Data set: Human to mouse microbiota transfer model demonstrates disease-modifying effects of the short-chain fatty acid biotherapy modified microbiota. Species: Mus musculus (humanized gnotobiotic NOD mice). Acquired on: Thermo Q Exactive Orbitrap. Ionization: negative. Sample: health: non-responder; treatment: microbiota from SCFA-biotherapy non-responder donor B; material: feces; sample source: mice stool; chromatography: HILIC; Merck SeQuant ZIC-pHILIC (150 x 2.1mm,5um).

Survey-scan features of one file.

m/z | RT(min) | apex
106.0409 | 0.64 | 2.0e6
109.0405 | 0.64 | 3.7e5
107.0361 | 0.64 | 3.0e5
132.0565 | 0.64 | 2.7e5
106.0409 | 1.03 | 1.7e6
109.0405 | 1.03 | 3.2e5
107.0361 | 1.03 | 3.2e5
106.0409 | 1.97 | 1.2e6
109.0405 | 1.97 | 2.6e5
106.0409 | 2.71 | 7.3e5
487.3053 | 2.92 | 8.4e5
713.4733 | 2.92 | 3.0e5
1019.5028 | 3.03 | 3.2e5
923.5032 | 3.04 | 1.2e6
666.0587 | 3.04 | 1.1e6
462.7568 | 3.04 | 5.4e5
627.4407 | 3.04 | 4.1e5
925.5159 | 3.04 | 3.6e5
495.3488 | 3.07 | 1.3e6
448.7426 | 3.07 | 5.5e5
716.5188 | 3.07 | 3.4e5
741.5242 | 3.07 | 2.7e5
539.3030 | 3.07 | 2.5e5
566.4791 | 3.09 | 1.7e6
509.2494 | 3.09 | 1.7e6
653.4563 | 3.09 | 1.3e6
313.2174 | 3.09 | 8.4e5
533.4573 | 3.09 | 5.4e5
524.4317 | 3.09 | 3.2e5
485.2489 | 3.09 | 3.2e5
450.3344 | 3.09 | 2.8e5
575.4663 | 3.10 | 2.1e6
553.4662 | 3.10 | 5.3e5
474.7579 | 3.10 | 3.7e5
738.5065 | 3.12 | 1.7e6
714.5078 | 3.12 | 1.0e6
449.2479 | 3.12 | 9.7e5
486.2564 | 3.12 | 9.1e5
387.1561 | 3.12 | 4.8e5
89.0232 | 3.12 | 2.4e5
89.0209 | 3.12 | 2.4e5
326.2250 | 3.13 | 1.7e6
511.3426 | 3.13 | 7.0e5
430.3764 | 3.13 | 3.9e5
294.1795 | 3.13 | 3.3e5
574.4545 | 3.15 | 1.9e6
552.4632 | 3.15 | 1.6e6
527.3041 | 3.15 | 1.4e6
577.4818 | 3.15 | 1.2e6
558.4591 | 3.15 | 1.1e6
556.4439 | 3.15 | 8.8e5
740.5174 | 3.15 | 7.4e5
279.7344 | 3.15 | 5.9e5
294.7218 | 3.15 | 5.8e5
633.5082 | 3.15 | 5.2e5
521.2919 | 3.15 | 4.6e5
100.9854 | 3.16 | 1.5e6
576.4697 | 3.16 | 1.1e6
592.4662 | 3.16 | 9.2e5
568.4649 | 3.16 | 8.2e5
278.7266 | 3.18 | 1.6e6
480.2878 | 3.18 | 6.2e5
380.3161 | 3.18 | 4.4e5
555.4410 | 3.19 | 1.7e6
277.7192 | 3.19 | 1.5e6
285.2147 | 3.19 | 9.5e5
640.4986 | 3.21 | 1.6e6
589.4459 | 3.22 | 1.5e6
525.3241 | 3.24 | 1.5e6
463.2883 | 3.27 | 2.1e6
491.2813 | 3.27 | 1.8e6
429.3734 | 3.27 | 1.6e6
662.4761 | 3.28 | 2.0e6
355.2638 | 3.30 | 1.8e6
484.3157 | 3.62 | 2.3e6
239.1648 | 3.69 | 1.6e6
461.2486 | 3.71 | 2.4e6
486.2239 | 3.71 | 2.1e6
325.2380 | 3.72 | 2.0e6
325.1838 | 3.74 | 1.7e6
433.3318 | 3.75 | 1.8e6
483.2759 | 3.77 | 2.3e6
482.3022 | 3.77 | 2.2e6
456.3225 | 3.78 | 1.7e6
322.2430 | 3.80 | 2.3e6
382.1687 | 3.80 | 1.9e6
275.1471 | 3.81 | 2.1e6
320.7298 | 3.81 | 2.1e6
324.2176 | 3.84 | 2.5e6
354.2731 | 3.84 | 2.4e6
315.1096 | 3.84 | 2.3e6
158.1265 | 3.84 | 2.3e6
471.3135 | 3.84 | 1.7e6
443.3531 | 3.84 | 1.3e6
491.3192 | 3.87 | 2.2e6
195.0862 | 3.87 | 2.0e6
467.3060 | 3.87 | 2.0e6
297.2791 | 3.89 | 2.0e6
484.3161 | 3.90 | 2.5e6
337.3110 | 3.92 | 2.4e6
